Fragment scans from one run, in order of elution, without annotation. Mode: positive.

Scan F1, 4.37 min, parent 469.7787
#M/Z  Relative intensity
82.9478  0.862
89.0583  1.000

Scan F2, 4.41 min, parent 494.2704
#M/Z  Relative intensity
133.0868  0.032
142.9394  0.030
164.9184  0.024
320.1323  0.043
332.2244  0.044
453.1860  0.038
455.1829  0.058
491.1596  0.555
491.2490  0.025
492.1649  0.212
492.3001  0.073
494.2703  1.000

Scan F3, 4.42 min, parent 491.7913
#M/Z  Relative intensity
453.1879  0.095
455.1836  0.034
489.1634  1.000
490.1688  0.200

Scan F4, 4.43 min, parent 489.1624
#M/Z  Relative intensity
177.1109  0.014
355.0480  0.027
385.0440  0.018
417.2183  0.013
453.1879  0.084
454.1885  0.017
455.1855  0.033
465.1709  0.010
486.2307  0.011
487.2504  0.009
489.1639  1.000

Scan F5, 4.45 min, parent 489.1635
#M/Z  Relative intensity
89.0611  0.033
124.0833  0.020
282.8988  0.022
385.0535  0.047
417.2177  0.034
453.1856  0.190
454.1897  0.025
455.1854  0.058
487.2575  0.024
489.1626  1.000

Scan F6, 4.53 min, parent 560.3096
#M/Z  Relative intensity
133.0875  0.018
144.0775  0.024
163.0023  0.022
199.0187  0.014
347.2271  0.013
387.2136  0.058
388.2163  0.013
557.2947  0.023
557.8041  0.013
560.3093  1.000

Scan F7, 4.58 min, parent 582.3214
#M/Z  Relative intensity
133.0860  0.054
580.3158  0.027
582.3233  1.000

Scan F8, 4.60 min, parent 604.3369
#M/Z  Relative intensity
133.0847  0.028
144.0776  0.017
177.1105  0.026
601.3215  0.019
604.3337  1.000

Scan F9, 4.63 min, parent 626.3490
#M/Z  Relative intensity
447.2001  0.046
476.9944  0.034
478.9926  0.050
541.0078  0.094
559.0207  0.049
622.0242  0.040
623.0308  1.000
624.0328  0.290
626.3476  0.774

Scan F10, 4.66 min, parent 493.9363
#M/Z  Relative intensity
328.2281  0.097
346.2334  0.070
492.2944  1.000
493.9396  0.135

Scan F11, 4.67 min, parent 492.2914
#M/Z  Relative intensity
132.9922  0.049
328.2264  0.048
346.2357  0.112
490.2799  0.048
492.2966  1.000

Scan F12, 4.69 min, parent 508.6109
#M/Z  Relative intensity
80.9473  0.124
332.2234  0.128
346.2371  1.000
347.2417  0.280
364.2575  0.140
506.2876  0.146
506.6051  0.118
508.6086  0.249

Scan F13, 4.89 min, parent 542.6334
#M/Z  Relative intensity
90.9759  0.370
473.2472  0.513
509.2170  1.000
542.6265  0.605

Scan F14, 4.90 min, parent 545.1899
#M/Z  Relative intensity
144.0761  0.017
327.1711  0.018
473.2379  0.033
509.2103  0.124
510.2151  0.044
511.2203  0.030
543.3031  0.018
545.1890  1.000

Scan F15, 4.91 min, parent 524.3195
#M/Z  Relative intensity
360.2542  0.302
361.2574  0.087
492.2931  0.043
521.3261  0.057
522.2626  0.057
524.3217  1.000

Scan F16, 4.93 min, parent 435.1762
#M/Z  Relative intensity
151.0721  0.014
274.2138  0.026
287.1247  0.013
290.2097  0.054
308.2251  0.016
399.2011  0.074
400.2018  0.021
418.2563  0.014
435.1761  1.000

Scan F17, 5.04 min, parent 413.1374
#M/Z  Relative intensity
142.9385  1.000
144.9356  0.062
157.1012  0.043
159.1188  0.055
172.1221  0.031
197.1305  0.135
213.1664  0.084
253.1952  0.125
254.1997  0.067

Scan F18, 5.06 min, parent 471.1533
#M/Z  Relative intensity
142.9365  0.012
164.9211  0.095
216.1264  0.021
258.1712  0.010
290.2174  0.012
399.1974  0.012
435.1747  0.106
436.1827  0.025
437.1760  0.045
438.1759  0.009
469.2920  0.008
471.1521  1.000

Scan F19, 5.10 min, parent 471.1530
#M/Z  Relative intensity
90.9775  0.027
129.0522  0.033
290.2132  0.032
291.2122  0.029
435.1761  0.102
436.1793  0.035
471.1519  1.000

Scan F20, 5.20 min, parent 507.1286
#M/Z  Relative intensity
113.9634  0.044
212.8917  0.047
445.1572  0.098
471.1529  0.142
507.1286  1.000

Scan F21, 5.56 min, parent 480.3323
#M/Z  Relative intensity
316.2661  0.515
317.2656  0.177
334.2666  0.066
477.2538  0.065
478.3125  0.054
480.3327  1.000

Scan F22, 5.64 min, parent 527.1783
#M/Z  Relative intensity
285.1902  0.032
307.1633  0.053
353.1729  0.204
354.1790  0.041
455.2179  0.038
491.2073  0.123
492.2065  0.039
493.1950  0.046
524.2781  0.035
527.1795  1.000

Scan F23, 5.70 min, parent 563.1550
#M/Z  Relative intensity
527.1796  0.109
529.1796  0.071
530.1832  0.031
563.1554  1.000

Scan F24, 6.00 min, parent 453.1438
#M/Z  Relative intensity
120.9887  0.027
417.1286  0.027
417.1649  0.101
419.1575  0.041
451.2285  0.036
453.1427  1.000

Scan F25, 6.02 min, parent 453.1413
#M/Z  Relative intensity
272.2000  0.047
417.1635  0.064
453.1405  1.000

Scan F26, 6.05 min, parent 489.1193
#M/Z  Relative intensity
419.1712  0.037
453.1413  0.105
455.1344  0.072
486.3152  0.115
487.3207  0.036
489.1171  1.000

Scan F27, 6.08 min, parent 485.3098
#M/Z  Relative intensity
482.2416  0.045
483.2890  0.188
485.3073  1.000

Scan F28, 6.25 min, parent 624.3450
#M/Z  Relative intensity
255.2107  0.056
475.9945  0.035
477.9906  0.050
540.0071  0.116
558.0187  0.040
622.0286  1.000

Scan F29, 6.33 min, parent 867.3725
#M/Z  Relative intensity
437.1971  0.084
453.1673  1.000
454.1712  0.297
455.1676  0.106

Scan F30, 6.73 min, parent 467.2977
#M/Z  Relative intensity
465.2810  0.150
467.2982  1.000

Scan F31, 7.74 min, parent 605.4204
#M/Z  Relative intensity
299.1069  0.041
605.4236  1.000

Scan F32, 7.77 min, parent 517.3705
#M/Z  Relative intensity
345.2363  0.039
440.2133  0.033
446.2327  0.166
447.2367  0.076
517.3710  1.000

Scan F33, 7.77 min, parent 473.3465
#M/Z  Relative intensity
123.1187  0.035
140.0376  0.361
142.0412  0.032
405.1946  0.032
473.3452  1.000

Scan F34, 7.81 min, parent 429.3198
#M/Z  Relative intensity
123.0441  0.053
311.2948  0.209
339.2207  0.045
343.2216  0.058
370.1906  0.058
371.1853  0.043
429.3176  1.000

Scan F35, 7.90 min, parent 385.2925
#M/Z  Relative intensity
71.0851  0.051
297.2806  0.101
324.3229  0.038
337.2041  0.068
355.2186  0.051
373.2299  0.056
385.2927  1.000

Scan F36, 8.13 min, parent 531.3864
#M/Z  Relative intensity
529.3595  0.015
531.3865  1.000

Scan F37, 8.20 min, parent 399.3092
#M/Z  Relative intensity
311.2969  0.165
312.3011  0.055
343.2256  0.093
344.2254  0.029
399.3082  1.000

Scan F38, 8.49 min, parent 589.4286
#M/Z  Relative intensity
200.9498  0.034
519.2598  0.047
520.2614  0.052
587.4213  0.035
587.5505  0.481
589.4293  1.000

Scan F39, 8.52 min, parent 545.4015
#M/Z  Relative intensity
128.9526  0.031
135.0041  0.032
507.3087  0.033
545.4019  1.000

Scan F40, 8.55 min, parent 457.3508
#M/Z  Relative intensity
128.9534  0.030
159.1177  0.029
343.2220  0.168
344.2234  0.052
457.3507  1.000

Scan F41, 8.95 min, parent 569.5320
#M/Z  Relative intensity
123.0413  0.044
140.0673  0.050
184.8883  0.050
211.0916  0.051
282.2788  0.096
283.2772  0.080
310.3121  0.098
311.2946  0.045
317.2537  0.190
551.5220  0.148
552.5120  0.048
567.3523  0.081
567.6073  0.046
569.5316  1.000

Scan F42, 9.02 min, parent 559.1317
#M/Z  Relative intensity
559.1327  1.000
559.4181  0.051

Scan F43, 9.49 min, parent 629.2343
#M/Z  Relative intensity
331.1032  1.000
332.1044  0.213
343.1043  0.402
344.1060  0.080
629.2316  0.037

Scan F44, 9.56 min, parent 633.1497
#M/Z  Relative intensity
223.0610  0.024
225.0583  0.019
267.0003  0.019
287.0080  0.015
299.0627  0.022
300.0665  0.020
301.0601  0.025
355.0727  0.041
356.0708  0.052
357.0659  0.043
358.0669  0.023
373.1022  0.018
631.4583  0.027
633.1488  1.000

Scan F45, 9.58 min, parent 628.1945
#M/Z  Relative intensity
184.8893  0.083
223.0638  0.457
225.0432  0.115
266.9988  0.132
281.0505  0.175
285.0100  0.485
299.0605  0.255
301.0586  0.091
331.1007  0.167
355.0709  1.000
356.0709  0.314
357.0658  0.200
359.0345  0.125
371.1007  0.190

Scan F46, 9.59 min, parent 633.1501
#M/Z  Relative intensity
123.0405  0.019
184.8876  0.027
223.0634  0.043
242.8470  0.024
286.0098  0.019
302.0578  0.024
355.0720  0.040
356.0646  0.040
357.0679  0.071
633.1494  1.000

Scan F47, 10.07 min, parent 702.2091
#M/Z  Relative intensity
223.0648  0.365
225.0434  0.176
267.0019  0.104
281.0517  0.201
285.0078  0.148
299.0640  0.267
341.0183  0.169
355.0697  1.000
356.0735  0.233
357.0711  0.230
359.0293  0.297
371.1002  0.181
372.1003  0.109
429.0887  0.174

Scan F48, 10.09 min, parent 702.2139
#M/Z  Relative intensity
223.0644  0.315
225.0438  0.219
281.0548  0.250
285.0110  0.351
299.0594  0.368
341.0190  0.175
355.0698  1.000
356.0702  0.279
357.0689  0.182
359.0307  0.349
360.0281  0.113
371.1064  0.236
429.0886  0.251
430.0945  0.150

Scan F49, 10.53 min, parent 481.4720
#M/Z  Relative intensity
184.8867  0.087
198.1866  0.132
225.2351  0.078
226.2180  0.990
227.2179  0.158
237.1076  0.086
243.2443  0.229
254.2484  0.130
281.2967  0.125
282.2806  1.000
283.2856  0.244
299.3083  0.076
300.3116  0.076
310.3059  0.083

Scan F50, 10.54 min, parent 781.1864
#M/Z  Relative intensity
223.0644  0.057
284.8121  0.031
285.0118  0.031
299.0624  0.068
300.0664  0.038
301.0656  0.033
355.0713  0.050
356.0703  0.056
357.0699  0.094
358.0725  0.051
359.0253  0.030
361.0288  0.032
373.0988  0.028
781.1882  1.000

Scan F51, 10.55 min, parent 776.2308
#M/Z  Relative intensity
223.0656  0.302
281.0522  0.185
285.0112  0.222
299.0611  0.564
341.0196  0.162
355.0704  1.000
356.0715  0.371
357.0688  0.230
359.0287  0.454
371.1017  0.447
415.0382  0.169
429.0879  0.404
430.0926  0.189
445.1196  0.163

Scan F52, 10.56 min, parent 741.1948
#M/Z  Relative intensity
147.0660  0.252
149.0459  0.495
221.0843  0.265
225.0438  0.314
239.0942  0.349
281.0534  0.758
285.0121  0.243
299.0618  1.000
300.0610  0.327
301.0581  0.225
341.0212  0.302
355.0701  0.308
359.0293  0.628
415.0355  0.367

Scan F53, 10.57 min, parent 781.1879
#M/Z  Relative intensity
167.0563  0.021
223.0630  0.045
286.0088  0.021
300.0633  0.029
355.0707  0.083
356.0727  0.071
357.0673  0.081
358.0674  0.027
359.0238  0.020
361.0270  0.035
371.0990  0.022
429.0872  0.021
431.0948  0.020
781.1876  1.000

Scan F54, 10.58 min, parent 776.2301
#M/Z  Relative intensity
223.0638  0.276
281.0508  0.202
285.0092  0.278
286.0130  0.141
299.0624  0.397
341.0177  0.161
355.0690  1.000
356.0677  0.201
357.0693  0.251
359.0289  0.276
371.1036  0.404
372.1007  0.176
373.0948  0.150
429.0882  0.215

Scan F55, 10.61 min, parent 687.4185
#M/Z  Relative intensity
181.0863  0.046
190.9047  0.112
685.4340  0.309
687.4149  1.000

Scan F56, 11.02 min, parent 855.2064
#M/Z  Relative intensity
223.0636  0.102
285.0126  0.069
299.0618  0.114
341.0206  0.067
355.0688  0.350
356.0717  0.259
357.0664  0.217
359.0312  0.077
361.0270  0.085
371.0991  0.062
373.0970  0.117
429.0935  0.066
431.0871  0.093
855.2082  1.000

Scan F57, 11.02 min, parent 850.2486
#M/Z  Relative intensity
223.0650  0.229
281.0502  0.120
285.0090  0.122
299.0636  0.289
341.0192  0.133
355.0707  1.000
356.0717  0.274
357.0711  0.187
359.0284  0.279
371.1013  0.338
372.1037  0.112
429.0894  0.227
430.0913  0.116
445.1232  0.141

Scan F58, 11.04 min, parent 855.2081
#M/Z  Relative intensity
73.0462  0.066
223.0638  0.103
225.0410  0.061
281.0508  0.069
285.0114  0.075
297.0828  0.064
299.0626  0.123
355.0698  0.268
356.0705  0.225
357.0698  0.235
358.0727  0.065
359.0309  0.118
431.0901  0.064
855.2054  1.000

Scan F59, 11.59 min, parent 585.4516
#M/Z  Relative intensity
107.9657  0.067
123.0422  0.072
137.0579  0.065
209.0802  0.114
216.9183  0.065
223.0966  0.102
311.1513  0.067
351.1783  0.062
519.2684  0.070
529.3840  0.109
582.3798  0.062
583.3467  0.072
583.4083  0.059
585.4473  1.000

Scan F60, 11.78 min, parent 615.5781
#M/Z  Relative intensity
80.9479  0.034
82.9415  0.018
123.0423  0.033
175.0364  0.022
179.1036  0.019
209.0789  0.021
216.9249  0.026
217.1038  0.038
255.1210  0.022
329.1508  0.018
335.1069  0.024
613.5521  0.226
615.5809  1.000

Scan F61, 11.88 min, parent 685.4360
#M/Z  Relative intensity
685.4357  1.000

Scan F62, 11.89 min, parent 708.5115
#M/Z  Relative intensity
249.1108  0.081
439.2084  0.199
495.2678  0.850
496.2683  0.231
497.2659  0.085
551.3264  1.000
552.3354  0.369
553.3269  0.082
607.3934  0.819
608.3924  0.387
609.3964  0.126
663.4541  0.684
664.4573  0.333
665.4521  0.087

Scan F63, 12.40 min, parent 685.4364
#M/Z  Relative intensity
90.9781  0.046
123.0446  0.045
132.9848  0.046
137.0583  0.067
158.9646  0.079
193.0820  0.057
197.0829  0.042
216.9224  0.039
226.9514  0.097
311.1440  0.051
683.4344  0.059
685.4360  1.000

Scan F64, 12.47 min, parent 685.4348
#M/Z  Relative intensity
123.0407  0.067
158.9648  0.075
177.0860  0.047
184.8863  0.046
226.9522  0.131
243.9450  0.053
311.1502  0.067
329.1595  0.064
367.1691  0.046
567.2846  0.048
683.3792  0.072
683.4284  0.090
683.6222  0.054
685.4351  1.000

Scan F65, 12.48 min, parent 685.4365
#M/Z  Relative intensity
80.9497  0.033
158.9645  0.084
175.0337  0.031
177.0902  0.030
209.0776  0.033
216.9230  0.041
226.9532  0.050
243.9411  0.030
329.1544  0.033
367.1772  0.032
683.3561  0.052
683.4469  0.058
683.6065  0.036
685.4359  1.000

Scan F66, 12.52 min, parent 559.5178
#M/Z  Relative intensity
90.9761  0.048
123.0392  0.036
129.9908  0.034
147.0035  0.032
153.0499  0.037
158.9645  0.124
177.0876  0.035
189.0531  0.032
195.0993  0.050
209.0787  0.038
217.1040  0.039
226.9494  0.082
251.1275  0.047
559.5159  1.000

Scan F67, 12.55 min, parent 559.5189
#M/Z  Relative intensity
90.9764  0.076
123.0436  0.047
158.9648  0.136
195.0999  0.041
197.0799  0.045
209.0813  0.060
216.9243  0.072
217.1064  0.040
226.9516  0.055
295.1486  0.042
557.2626  0.042
557.3748  0.041
557.4892  0.060
559.5181  1.000

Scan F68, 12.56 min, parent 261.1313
#M/Z  Relative intensity
147.0792  0.050
162.0742  0.032
245.1565  0.039
259.1175  0.039
261.1306  1.000

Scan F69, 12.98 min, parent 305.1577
#M/Z  Relative intensity
92.0568  0.096
303.1418  0.170
305.1566  1.000

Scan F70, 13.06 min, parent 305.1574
#M/Z  Relative intensity
80.9477  0.048
91.0560  0.034
138.9038  0.038
167.9924  0.088
303.1398  0.243
305.1559  1.000

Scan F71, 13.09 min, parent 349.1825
#M/Z  Relative intensity
184.8895  0.109
293.1323  0.050
347.1652  0.268
347.2521  0.069
349.1847  1.000

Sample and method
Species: Homo sapiens
Instrument: maXis
Preparation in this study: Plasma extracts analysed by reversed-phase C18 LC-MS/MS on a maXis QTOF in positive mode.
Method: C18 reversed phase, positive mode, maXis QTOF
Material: blood plasma
Dataset: ONR - Human-Plasma - QTOF
